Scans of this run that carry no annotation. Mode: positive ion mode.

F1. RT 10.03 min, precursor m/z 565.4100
    Ion m/z  norm. int.
-----------------------
   565.4143           8
   428.3648          57
   340.1550           8
   311.2939          25
   301.1256           7
   300.1227          73
   299.1147          28
   282.1127          19
   281.1044          52
   254.1194           7
   254.0939          14
   237.0919           7
   218.1278           9
   217.1224          56
   211.1120           8
   205.1222          27
   204.1140          34
   203.1067         100
   191.1065           9
   190.0986          15
   189.0909          28
   188.0837          12
   177.0906          20
   176.0832          79
   175.0753          75
   165.0911          89
   164.0831          46
    57.0708           7

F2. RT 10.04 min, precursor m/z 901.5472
    Ion m/z  norm. int.
-----------------------
   624.2523           9
   623.2490          40
   622.2410          14
   605.2379           3
   595.2555           4
   591.2222           2
   590.2144           2
   579.2610           5
   564.2317          22
   563.2285         100
   562.2206           3
   561.2075           2
   550.2151           2
   549.2085           3
   545.2203           2
   535.2379           3
   522.2264           2
   521.2178           2
   519.2387           3
   517.2245           2
   503.2031           1
   491.2063           5
   490.1964           4
   489.1912           7
    97.1014           1
    83.0860           2
    71.0861           1
    69.0705           3

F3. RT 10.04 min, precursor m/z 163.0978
    Ion m/z  norm. int.
-----------------------
   163.0976         100
   146.0711           5
   140.0817           4
   136.0869          50
   131.9743           6
   123.0804           7
   122.0714          90
   121.0761           7
   121.0641           7
   120.0557           3
   113.9639          31
   112.9669           5
   110.0716           2
   109.0764           2
   107.0859           2
   107.0607           2
    97.0763           5
    95.0607          12
    90.9481           3
    83.0607           3
    82.0530           4
    81.0452          66
    80.0373           4
    72.9377           7
    71.9409           2
    68.0500           3
    56.0502           3
    54.0345          82

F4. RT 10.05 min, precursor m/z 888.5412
    Ion m/z  norm. int.
-----------------------
   611.2686          11
   610.2457          54
   609.2673          46
   608.2618          13
   594.2795          15
   593.2758          28
   592.2691           8
   582.2091          17
   581.2005         100
   580.1852           8
   579.2630           7
   578.2128           8
   551.2261          53
   550.2576          27
   549.2220          47
   538.2154           6
   537.2121          30
   534.2600          17
   533.2576          24
   521.2158           7
   521.1827           8
   520.1714           6
   509.2211           6
   479.2067          10
   478.1926          11
   477.1891          50
   475.2169           6
    69.0704           5

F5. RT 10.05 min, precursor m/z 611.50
    Ion m/z  norm. int.
-----------------------
   311.2942           4
   218.1249           2
   217.1221          15
   205.1225           4
   204.1102           2
   203.1067           5
   191.1069           2
   182.1254           3
   181.1221          13
   177.0911           2
   167.0964           2
   166.0943          25
   165.0909         100
   163.1117           3
   151.0754           2
   145.1009           2
   135.1167           2
   111.0443           8
    99.0807           2
    97.1015           2
    95.0857           3
    89.0602           2
    85.1016           2
    83.0858           2
    81.0705           2
    71.0861           4
    69.0704           3
    57.0706           3

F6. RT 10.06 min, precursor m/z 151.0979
    Ion m/z  norm. int.
-----------------------
   151.0976         100
   135.0916           4
   134.0712          11
   133.0760           2
   124.0870          16
   123.0917           3
   122.0713           4
   112.0824           2
   111.0794          78
   110.0716          49
   109.0764          14
   107.0606           3
    97.0765           4
    95.0607           4
    94.0655           2
    93.0452           3
    85.0764           2
    84.0561           8
    83.0609           9
    82.0655           5
    81.0452           3
    69.0453          10
    68.0500           9
    68.0331           5
    67.0297           9
    59.0611           2
    58.0657           2
    56.0502           3

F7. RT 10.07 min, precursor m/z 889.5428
    Ion m/z  norm. int.
-----------------------
   611.2442          15
   610.2408          36
   609.2325          14
   594.2806           9
   593.2697           7
   583.2164           4
   582.2011          28
   581.2020          69
   580.1930           5
   578.2136           6
   552.2314          21
   551.2283         100
   550.2153          18
   549.2123          29
   538.2152           9
   537.2142          17
   534.2618          10
   533.2487           5
   533.2232           4
   522.1813           9
   521.1833           5
   520.1767           4
   509.2249           5
   494.2303           7
   479.2067          20
   478.1958          19
   477.1917          38
    69.0706           3

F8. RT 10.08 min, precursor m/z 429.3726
    Ion m/z  norm. int.
-----------------------
   311.2943           4
   219.1376           5
   205.1222          14
   201.1272           3
   191.1065          11
   187.1111           2
   177.1273           3
   177.0909          12
   175.1114           5
   173.1324           2
   166.0939           4
   165.0909         100
   164.0831          11
   163.1116          13
   159.1170           2
   149.0961          10
   137.0962           3
   135.0806           2
   123.1168           2
   109.1014           4
    97.1015           2
    95.0858           8
    85.1016           6
    83.0861           3
    81.0704           6
    71.0861          12
    69.0705           4
    57.0706          16

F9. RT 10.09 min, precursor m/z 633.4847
    Ion m/z  norm. int.
-----------------------
   633.4857         100
   452.3613           2
   451.3565           5
   438.3452           1
   368.1956           1
   367.1877          17
   311.2966           1
   270.3278           1
   205.1166           5
   204.1121          64
   198.8531           1
   151.1008           1
   147.0417          10
   142.0972           1
   102.1094           1
    85.0763           1

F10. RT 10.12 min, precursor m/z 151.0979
    Ion m/z  norm. int.
-----------------------
   151.0977         100
   135.0917           4
   134.0712          12
   124.0870          17
   123.0918           3
   122.0717           4
   112.0827           3
   111.0794          79
   110.0716          49
   109.0766          14
   108.0559           2
   107.0606           3
    97.0764           5
    95.0606           4
    93.0451           3
    85.0766           2
    84.0561           8
    83.0609          10
    82.0655           5
    81.0453           3
    70.0659           2
    69.0453          12
    68.0501          10
    68.0330           5
    67.0297          11
    59.0611           2
    58.0658           2
    56.0502           3

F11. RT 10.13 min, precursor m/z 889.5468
    Ion m/z  norm. int.
-----------------------
   612.2527          13
   611.2490          63
   610.2415          17
   593.2445           1
   583.2598           2
   581.1992           1
   579.2193           2
   578.2154           2
   567.2635           1
   565.2430           1
   552.2314          20
   551.2283         100
   550.2165           3
   549.2114           2
   538.2172           2
   537.2115           4
   523.1860           1
   510.2258           2
   509.2190           1
   505.2289           1
   491.2075           1
   479.2044           3
   478.1978           6
   477.1918           9
    83.0850           1
    71.0853           1
    69.0696           2

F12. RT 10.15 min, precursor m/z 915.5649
    Ion m/z  norm. int.
-----------------------
   825.5326           8
   637.2651           8
   619.2539           4
   605.2394           8
   591.2608          11
   588.2336           8
   587.2296          44
   578.2471           9
   577.2451          41
   576.2330          21
   575.2294         100
   574.2211          18
   560.2408          11
   559.2332          11
   549.2504          12
   548.2375           8
   547.2344          40
   546.2234           6
   545.2189           9
   533.2596           4
   531.2404          15
   530.2317          10
   529.2238           5
   519.2394           4
   517.2246           6
   500.2208          11
    83.0860           5
    69.0705           9

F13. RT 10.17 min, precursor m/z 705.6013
    Ion m/z  norm. int.
-----------------------
   705.6000         100
   529.8814           1
   495.2628           2
   439.2035           1
   303.2252           1
   285.7763           1
   195.1553           1
    81.0704           1
    63.9580          16

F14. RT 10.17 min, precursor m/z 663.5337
    Ion m/z  norm. int.
-----------------------
   663.5364         100
   495.2611           2
   464.3586           5
   463.3540          32
   463.2882           1
   439.2044           3
   383.1410           1
   236.8572           1
   204.1121           1
   174.7832           1
   137.1825           1
   109.1021           1
    95.0858           1
    81.0704           1
    71.0167           1
    58.0657           1
    57.0706           1

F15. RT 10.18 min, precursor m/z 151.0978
    Ion m/z  norm. int.
-----------------------
   151.0976         100
   135.0917           5
   134.0712          11
   133.0760           2
   124.0870          16
   123.0917           3
   122.0713           4
   112.0825           3
   111.0793          80
   110.0715          47
   109.0764          14
   108.0558           2
   107.0607           3
    97.0763           4
    95.0607           5
    93.0451           3
    85.0765           2
    84.0561           7
    83.0608           8
    82.0655           4
    81.0452           2
    70.0657           2
    69.0453          10
    68.0501          10
    68.0330           5
    67.0297           9
    59.0610           2
    58.0658           2

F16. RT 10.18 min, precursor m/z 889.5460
    Ion m/z  norm. int.
-----------------------
   612.2508          14
   611.2482          65
   610.2410          18
   609.2498           1
   593.2441           1
   583.2542           1
   581.2006           1
   579.2197           1
   578.2153           2
   567.2619           3
   552.2302          22
   551.2269         100
   550.2271           4
   549.2100           2
   538.2175           2
   537.2056           4
   510.2204           2
   507.2372           2
   479.2040           3
   478.1940           6
   477.1880          10
    83.0859           1
    71.0859           1
    69.0704           2

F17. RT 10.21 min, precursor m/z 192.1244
    Ion m/z  norm. int.
-----------------------
   192.1241         100
   175.0976          44
   165.1133          10
   152.1058          24
   151.0980          45
   150.1024          35
   149.0819          34
   136.0869          16
   135.1165          13
   134.0712          23
   133.0759          12
   124.0869          18
   122.0711          10
   121.1010          15
   112.0872          20
   111.0919          10
   111.0798          18
   110.0716          49
   109.0762          32
   107.0857          10
    97.0762          10
    95.0859          11
    95.0606          12
    83.0607          14
    81.0450          10
    68.0501          14
    59.0609          11
    56.0500          11

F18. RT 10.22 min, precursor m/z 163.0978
    Ion m/z  norm. int.
-----------------------
   163.0976         100
   146.0708           6
   140.0818           4
   137.0909           2
   136.0868          48
   131.9743           6
   123.0802           6
   122.0714          85
   121.0762           7
   121.0636           7
   120.0557           3
   113.9638          26
   112.9669           3
   110.0716           3
   109.0761           2
   107.0857           3
   107.0606           2
    97.0763           5
    95.0607          14
    90.9479           2
    83.0608           3
    82.0531           3
    81.0452          55
    80.0373           4
    72.9376           6
    68.0500           2
    56.0502           3
    54.0345          70

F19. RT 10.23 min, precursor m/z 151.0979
    Ion m/z  norm. int.
-----------------------
   151.0977         100
   135.0918           5
   134.0713          11
   124.0871          16
   123.0917           3
   122.0715           4
   112.0829           3
   111.0794          82
   110.0716          51
   109.0765          16
   107.0608           3
    97.0765           3
    95.0607           4
    94.0657           2
    93.0452           3
    84.0561           7
    83.0609           9
    82.0657           5
    81.0453           3
    70.0656           2
    69.0454          10
    68.0501          10
    68.0331           3
    67.0297           8
    63.9700           4
    59.0611           3
    58.0658           2
    56.0502           3

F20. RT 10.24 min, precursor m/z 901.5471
    Ion m/z  norm. int.
-----------------------
   624.2518           5
   623.2495          20
   622.2413           7
   605.2405           3
   595.2541           3
   579.2638           4
   577.2457           3
   564.2319          22
   563.2288         100
   562.2153           3
   561.2122           2
   549.2121           4
   547.2289           2
   546.2230           3
   545.2191           2
   529.2254           3
   521.2180           2
   519.2397           4
   518.2302           2
   517.2242           4
   503.2074           2
   499.2141           3
   491.2037           3
   490.1943           3
   489.1892           6
    97.1015           2
    83.0860           3
    69.0704           4

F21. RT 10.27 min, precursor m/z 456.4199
    Ion m/z  norm. int.
-----------------------
   456.4194         100
   438.4086           3
   397.3817           3
   201.1628           2
   175.1483           2
   161.1321           3
   159.1169           3
   147.1163           4
   135.1167           3
   133.1010           3
   123.1167           3
   121.1014           3
   111.1171           3
   109.1013           5
   107.0857           6
   105.0701           2
    97.1013           3
    95.0858           6
    93.0702           6
    85.1016           3
    83.0862           2
    81.0703          22
    71.0861           4
    70.0657           5
    69.0704           3
    67.0548           3
    60.0450          13
    57.0705           3

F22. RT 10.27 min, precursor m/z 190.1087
    Ion m/z  norm. int.
-----------------------
   190.1080          80
   173.0820          25
   167.0065          10
   163.0976          31
   150.0901          48
   149.0819         100
   148.0867          66
   147.0663           9
   136.0863           7
   134.0706           7
   133.1006           5
   132.0554           7
   124.0872           9
   122.0713          23
   121.0756           7
   111.0795          11
   110.0716          17
   109.0759          12
   108.0637           6
   108.0555          18
   107.0606          44
    95.0603           7
    83.0604           6
    81.0449           9
    80.0500          28
    68.0498           6
    67.0296          20
    66.0343          12

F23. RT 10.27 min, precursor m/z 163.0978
    Ion m/z  norm. int.
-----------------------
   163.0975         100
   146.0712           4
   140.0816           5
   137.0901           2
   136.0868          47
   131.9740           5
   123.0800           7
   122.0714          87
   121.0761           7
   121.0640           7
   120.0559           3
   113.9638          26
   112.9670           4
   110.0715           2
   107.0857           2
   107.0605           2
    97.0762           4
    95.0607          12
    90.9477           3
    83.0607           2
    82.0530           4
    81.0452          61
    80.0372           3
    72.9376           7
    71.9408           2
    68.0500           3
    56.0502           3
    54.0345          74

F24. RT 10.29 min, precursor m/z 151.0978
    Ion m/z  norm. int.
-----------------------
   151.0976         100
   135.0916           4
   134.0712          12
   124.0870          16
   123.0918           3
   122.0713           2
   112.0823           2
   111.0793          84
   110.0715          46
   109.0763          14
   107.0606           2
    97.0764           4
    95.0606           3
    94.0655           2
    93.0452           3
    85.0762           2
    84.0560           6
    83.0608           8
    82.0655           4
    81.0451           2
    70.0656           2
    69.0453           8
    68.0500          10
    68.0331           3
    67.0297           8
    59.0610           2
    58.0657           2
    56.0501           2

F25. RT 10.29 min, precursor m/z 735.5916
    Ion m/z  norm. int.
-----------------------
   735.5887         100
   717.5772           1
   565.4621           1
   480.3533           4
   479.3493          33
   458.2041           1
   193.1201           3
   109.1014           1
    81.0705           1
    74.0969           1
    69.0704           1

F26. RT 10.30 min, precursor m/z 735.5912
    Ion m/z  norm. int.
-----------------------
   735.5893         100
   718.5806           1
   717.5807           1
   631.2530           1
   566.4656           1
   565.4585           1
   481.3609           4
   480.3533          22
   479.3496          47
   461.3389           1
   459.2075           1
   458.2058           6
   309.2214           1
   236.1500           1
   205.1207           1
   193.1197           5
   190.0488           1
   171.1397           1
   165.0915           1
   109.1011           1
   107.0859           1
    95.0862           1
    81.0706           1
    74.0971           3
    69.0706           1
    58.0658           1

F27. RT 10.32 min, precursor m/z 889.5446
    Ion m/z  norm. int.
-----------------------
   612.2523           9
   611.2468          42
   610.2401          32
   609.2335           9
   582.2018          22
   581.2015          48
   580.1917           5
   578.2161           4
   552.2312          23
   551.2277         100
   550.2168          16
   549.2141          25
   538.2146           7
   537.2120          13
   525.2131           2
   523.2310           2
   522.1916           5
   521.1841           6
   520.1742           3
   510.2238           3
   509.2199           4
   505.2207           2
   494.2309           3
   479.2053          12
   478.1950          14
   477.1905          31
    83.0861           3
    69.0705           3

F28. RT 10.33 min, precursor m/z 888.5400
    Ion m/z  norm. int.
-----------------------
   611.2477          44
   610.2407          52
   609.2336          26
   595.2113           4
   593.2650           5
   582.2092          17
   581.2012          98
   580.1957          10
   578.2166           8
   551.2278         100
   550.2175          18
   549.2139          54
   538.2162           4
   537.2123          30
   533.2479           7
   525.2111           5
   522.1898           4
   521.2106           7
   521.1838           9
   520.1733           6
   509.2208           9
   505.2287           4
   494.2364           4
   479.2079           8
   478.1946          12
   477.1912          62
   449.2043           4
    69.0705           4

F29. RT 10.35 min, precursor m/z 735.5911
    Ion m/z  norm. int.
-----------------------
   735.5894         100
   717.5788           1
   565.4606           1
   480.3532           5
   479.3494          33
   458.2052           3
   193.1201           3
    81.0704           1
    74.0971           1

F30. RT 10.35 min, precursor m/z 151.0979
    Ion m/z  norm. int.
-----------------------
   151.0977         100
   135.0918           3
   134.0713          13
   133.0760           2
   124.0871          16
   123.0917           3
   122.0715           4
   112.0826           3
   111.0794          81
   110.0716          45
   109.0765          14
   107.0607           3
    97.0765           4
    95.0607           3
    94.0653           2
    93.0451           3
    84.0561           6
    83.0609           7
    82.0657           4
    81.0452           2
    70.0657           2
    69.0453           8
    68.0501           8
    68.0331           5
    67.0297          11
    59.0611           2
    58.0659           2
    56.0502           3

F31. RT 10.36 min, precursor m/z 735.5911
    Ion m/z  norm. int.
-----------------------
   735.5885         100
   718.5841           1
   717.5802           2
   566.4614           1
   565.4597           1
   481.3627           1
   480.3518          20
   479.3491          43
   459.2086           1
   458.2051           5
   289.1325           1
   236.1496           1
   205.1217           1
   193.1203           3
   191.0558           1
   165.0918           1
   121.1021           1
   119.0863           1
   112.0871           1
   109.1017           1
   107.0858           1
    95.0859           1
    93.0700           1
    85.0765           1
    81.0705           1
    74.0970           5
    57.0706           1

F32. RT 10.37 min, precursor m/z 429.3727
    Ion m/z  norm. int.
-----------------------
   311.2944          11
   309.2788           3
   219.1376           4
   205.1222          12
   201.1270           3
   191.1066          13
   187.1116           3
   177.1273           2
   177.0910          12
   175.1116           4
   166.0941           5
   165.0909         100
   164.0831          12
   163.1117          13
   159.1168           2
   149.0959          10
   139.0752           2
   137.0958           3
   109.1015           5
    95.0860           7
    85.1016           5
    83.0859           4
    81.0704           6
    71.0861          13
    69.0705           4
    63.9615           3
    63.9577           7
    57.0706          14

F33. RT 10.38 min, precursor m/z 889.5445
    Ion m/z  norm. int.
-----------------------
   612.2505          11
   611.2479          61
   610.2399          21
   609.2335           2
   583.2505           2
   582.2007           3
   581.2019           7
   578.2162           1
   565.2446           2
   552.2278          19
   551.2259         100
   550.2127           6
   549.2130           6
   538.2113           1
   537.2102           5
   510.2166           3
   509.2163           2
   505.2213           2
   479.2061           3
   478.1909           6
   477.1879          13
    97.1015           2
    83.0858           3
    71.0861           1
    69.0704           3

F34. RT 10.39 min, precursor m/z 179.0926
    Ion m/z  norm. int.
-----------------------
   179.0927          22
   162.1023          11
   161.0818           6
   155.9742           5
   150.9510           3
   139.0976           4
   138.1023          13
   137.1052           6
   137.0820         100
   136.0868          23
   134.9560           3
   122.0714           5
   121.0758           4
   120.0555           6
   112.0873           6
   111.0917           5
   111.0792           3
   110.0715          14
   109.0762           3
    97.0763           8
    97.0399          38
    96.0560           5
    95.0607          29
    81.0451           3
    69.0452           3
    68.0500           7
    56.0501           4
    56.0138          61

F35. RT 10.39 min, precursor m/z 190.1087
    Ion m/z  norm. int.
-----------------------
   190.1083          87
   173.0818          28
   163.0977          28
   150.1022           7
   150.0902          47
   149.0819         100
   148.0868          75
   147.0661           9
   146.0708           8
   136.0865          10
   134.0711           6
   133.1008           8
   132.0552           7
   124.0867          12
   122.0714          27
   121.0758           8
   111.0793          15
   110.0717          18
   109.0761          10
   108.0633           6
   108.0557          21
   107.0607          53
    95.0605           9
    81.0452          13
    80.0501          29
    67.0297          20
    66.0343          15
    64.0072          25

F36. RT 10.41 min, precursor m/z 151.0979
    Ion m/z  norm. int.
-----------------------
   151.0977         100
   135.0917           4
   134.0712          11
   133.0761           2
   124.0871          17
   123.0917           3
   122.0713           4
   112.0828           2
   111.0794          88
   110.0834           6
   110.0716          46
   109.0764          15
   107.0604           3
    97.0764           4
    95.0607           4
    94.0655           2
    93.0451           3
    84.0561           7
    83.0608           8
    82.0656           5
    81.0453           2
    70.0657           2
    69.0453           9
    68.0501          10
    68.0331           4
    67.0297           8
    59.0611           2
    56.0502           3

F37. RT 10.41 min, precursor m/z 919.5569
    Ion m/z  norm. int.
-----------------------
   651.2836          19
   591.2601          11
   564.2677          16
   563.2654          74
   559.2330          17
   549.2498          21
   535.2635          41
   531.2386          27
   521.2140          16
   519.2810          64
   518.2290          47
   515.2455          16
   507.2753          14
   506.2695          23
   505.2635          22
   504.2501          28
   503.2451          52
   492.2488          24
   491.2440         100
   477.2717          50
   476.2085          15
   475.2100          29
   460.2247          13
   452.2217          13
   448.2695          15
   433.2379          11
   420.2307          21
   311.2935          11

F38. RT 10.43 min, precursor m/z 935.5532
    Ion m/z  norm. int.
-----------------------
   607.2538          10
   580.2676          14
   579.2607          54
   565.2419          11
   551.2548          18
   538.2507           7
   537.2553          13
   535.2764          24
   534.2277          32
   521.2520           9
   519.2372           7
   507.2775          11
   504.2496          43
   503.2443         100
   493.2117          18
   492.2070          15
   491.2054          10
   477.2626           8
   476.2555           9
   466.2318           8
   465.2279          34
   462.2387           8
   461.2321          21
   452.2201          14
   448.2679          17
   447.2126          12
   433.2373           8
   420.2314          18

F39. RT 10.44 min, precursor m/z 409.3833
    Ion m/z  norm. int.
-----------------------
   409.3838          12
   308.8082          12
   271.2420          14
   257.2270          11
   231.2100          11
   203.1791          18
   191.1793          11
   189.1639          13
   175.1484          19
   163.1480          22
   161.1324          20
   149.1324          33
   147.1170          21
   137.1325          64
   135.1170          35
   133.1012          17
   123.1170          43
   121.1014          33
   119.0856          19
   111.1170          16
   109.1014          70
   107.0857          31
   105.0704           9
    95.0859         100
    93.0703          12
    83.0860          16
    81.0704          54
    69.0705          27

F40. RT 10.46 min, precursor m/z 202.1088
    Ion m/z  norm. int.
-----------------------
   202.1086          23
   185.0823           1
   179.0927           6
   175.0976           5
   162.0893           7
   161.0822         100
   160.0871           2
   159.1165           1
   148.0872           1
   145.1012           2
   136.0873           2
   135.0667           2
   134.0715           7
   121.0640           5
   120.0559          19
   119.0606           3
   114.9565           2
   107.0605           2
   102.0917           4
    96.0449           2
    95.0607           3
    93.0452           6
    92.0500           1
    81.0454           1
    79.0296           6
    68.0501           3
    67.0296           2
    62.0608           2

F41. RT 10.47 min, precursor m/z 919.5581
    Ion m/z  norm. int.
-----------------------
   651.2827          16
   564.2700          17
   563.2655          75
   559.2328          12
   549.2509          25
   536.2364          12
   535.2637          44
   534.2678          11
   531.2403          20
   521.2122          17
   520.2822          12
   519.2808          62
   518.2292          42
   515.2453          20
   507.2793          15
   506.2685          23
   505.2631          23
   504.2505          26
   503.2447          48
   492.2474          23
   491.2441         100
   490.2358          11
   477.2711          51
   476.2155          12
   475.2111          31
   460.2232          14
   448.2679          16
   420.2304          17

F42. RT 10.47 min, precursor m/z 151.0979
    Ion m/z  norm. int.
-----------------------
   151.0977         100
   135.0918           4
   134.0713          10
   133.0760           2
   124.0871          15
   123.0920           3
   122.0714           4
   112.0825           3
   111.0794          83
   110.0835           6
   110.0716          47
   109.0764          14
   107.0607           3
    97.0764           4
    95.0607           4
    94.0655           2
    93.0451           2
    84.0561           6
    83.0608           8
    82.0656           5
    81.0452           3
    69.0453           9
    68.0501          10
    68.0331           5
    67.0297           9
    59.0610           2
    58.0658           2
    56.0503           3

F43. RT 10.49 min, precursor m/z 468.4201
    Ion m/z  norm. int.
-----------------------
   468.4213          42
   220.2066           9
   152.1433          19
   149.1324          17
   147.1165          11
   137.1322           9
   135.1170          24
   133.1013          10
   126.0914          15
   123.1171          19
   121.1015          21
   119.0856          12
   110.0967          12
   109.1015          28
   108.0812          11
   107.0858          25
   105.0702          13
    96.0812          13
    95.0860          64
    93.0703          22
    84.0813          65
    83.0860           8
    81.0704         100
    70.0658          11
    69.0705          62
    67.0550          15
    60.0452          12
    58.0294          11

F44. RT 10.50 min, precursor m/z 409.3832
    Ion m/z  norm. int.
-----------------------
   409.3830          10
   271.2412          11
   259.2422          10
   257.2262          12
   203.1796          11
   191.1794          10
   189.1634          13
   177.1634          12
   175.1480          20
   163.1479          18
   161.1323          19
   149.1324          31
   147.1167          18
   137.1325          63
   135.1168          32
   133.1012          18
   123.1170          46
   121.1013          41
   119.0855          18
   111.1171          17
   109.1014          63
   107.0859          27
    97.1015          11
    95.0859         100
    93.0703          11
    83.0859          16
    81.0704          55
    69.0705          26

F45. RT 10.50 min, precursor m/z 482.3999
    Ion m/z  norm. int.
-----------------------
   482.4013          14
   439.8453          10
   149.1324           9
   148.1115          10
   147.1168           9
   138.0915          17
   137.1323           8
   135.1166          14
   133.1015          10
   124.0757          18
   123.1168           9
   121.1011          21
   110.0603           8
   109.1015          21
   108.0814          11
   107.0858          34
   105.0701          11
    96.0811          10
    95.0859          39
    94.0655          16
    93.0703          28
    83.0860           9
    81.0704         100
    79.0547          12
    69.0705          61
    67.0549          13
    63.9602          22
    55.0550           9

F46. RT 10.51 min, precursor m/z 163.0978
    Ion m/z  norm. int.
-----------------------
   163.0977         100
   146.0709           5
   140.0817           4
   136.0869          49
   131.9742           4
   123.0790           7
   122.0714          86
   121.0762           7
   121.0636           6
   120.0557           3
   113.9638          24
   112.9670           4
   110.0715           2
   107.0606           2
    97.0764           5
    95.0607          12
    90.9481           2
    83.0608           2
    82.0531           3
    81.0452          55
    80.0498           2
    80.0374           4
    72.9377           7
    71.9406           2
    68.0501           3
    64.0465           2
    56.0502           3
    54.0345          70

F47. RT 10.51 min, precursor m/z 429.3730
    Ion m/z  norm. int.
-----------------------
   398.3035           3
   311.2944           8
   219.1382           3
   205.1220          13
   204.1748           7
   201.1274           3
   191.1063          11
   187.1116           3
   177.1272           2
   177.0910          10
   175.1116           4
   166.0942           6
   165.0909         100
   164.0832          13
   163.1116          11
   149.0958           8
   137.0963           2
   121.1012           3
   109.1013           4
    97.1015           3
    95.0859           6
    93.0702           2
    85.1017           6
    83.0858           3
    81.0703           6
    71.0861          11
    69.0704           5
    57.0706          13

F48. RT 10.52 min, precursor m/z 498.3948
    Ion m/z  norm. int.
-----------------------
   498.3962          49
   480.3833          35
   466.3683          22
   274.2159          17
   272.2372          22
   205.1786           8
   204.1748         100
   190.1583          15
   165.1515           5
   150.1275           5
   147.1169          11
   145.1008           7
   135.1172           9
   133.1016           9
   121.1012          25
   119.0859          10
   110.0966          12
   109.1014          18
   108.0811          12
   107.0860          15
   105.0702           5
    95.0861          19
    93.0704          13
    81.0704          24
    69.0705          16
    63.9544          18
    63.9505          17
    58.0658           8

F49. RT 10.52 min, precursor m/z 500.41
    Ion m/z  norm. int.
-----------------------
   500.4140          26
   482.3961          18
   468.3815          18
   424.3574          14
   272.2366          12
   235.1325          17
   205.1785          19
   204.1750          57
   165.1513          12
   165.0911          67
   164.0831          15
   150.1277         100
   147.1163          14
   135.1168          15
   133.1011          27
   122.0964          15
   121.1013          23
   119.0857          17
   110.0972           9
   109.1014          20
   108.0812          41
   107.0860          25
   105.0700          22
    95.0861          29
    94.0652          12
    93.0704          19
    81.0705          49
    69.0705          34

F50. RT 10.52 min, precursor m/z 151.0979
    Ion m/z  norm. int.
-----------------------
   151.0978         100
   135.0919           4
   134.0714          11
   133.0762           2
   124.0872          17
   123.0917           3
   122.0717           4
   112.0827           3
   111.0795          86
   110.0717          47
   109.0766          15
   108.0563           2
   107.0609           3
    97.0765           4
    95.0608           4
    94.0653           2
    93.0452           3
    85.0767           3
    84.0562           6
    83.0609           9
    82.0658           4
    81.0453           3
    69.0454           9
    68.0502           9
    68.0331           4
    67.0297           9
    58.0659           2
    56.0503           4

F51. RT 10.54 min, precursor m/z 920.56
    Ion m/z  norm. int.
-----------------------
   651.2795          20
   581.2380          24
   564.2719          34
   563.2680          51
   554.2518          32
   553.2452          22
   549.2473          17
   537.2495          20
   536.2425          34
   535.2618          35
   535.2377          35
   531.2404          18
   521.2141          20
   519.2248          60
   518.2310         100
   506.2684          18
   505.2619          19
   504.2511          35
   503.2455          48
   492.2495          33
   491.2447          59
   477.2646          28
   476.2113          29
   475.2105          40
   452.2213          26
   420.2304          29
   311.2944          30
    89.0602          20

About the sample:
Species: Euphorbiaceae
Instrument: Q-Exactive Plus
Preparation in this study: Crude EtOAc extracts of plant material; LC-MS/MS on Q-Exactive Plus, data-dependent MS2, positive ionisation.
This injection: setting: New Caledonia; extract: ethyl acetate; material: plant crude extract; method: Q-Exactive Plus, ddMS2, positive mode
Project: New Caledonian Euphorbiaceae part2
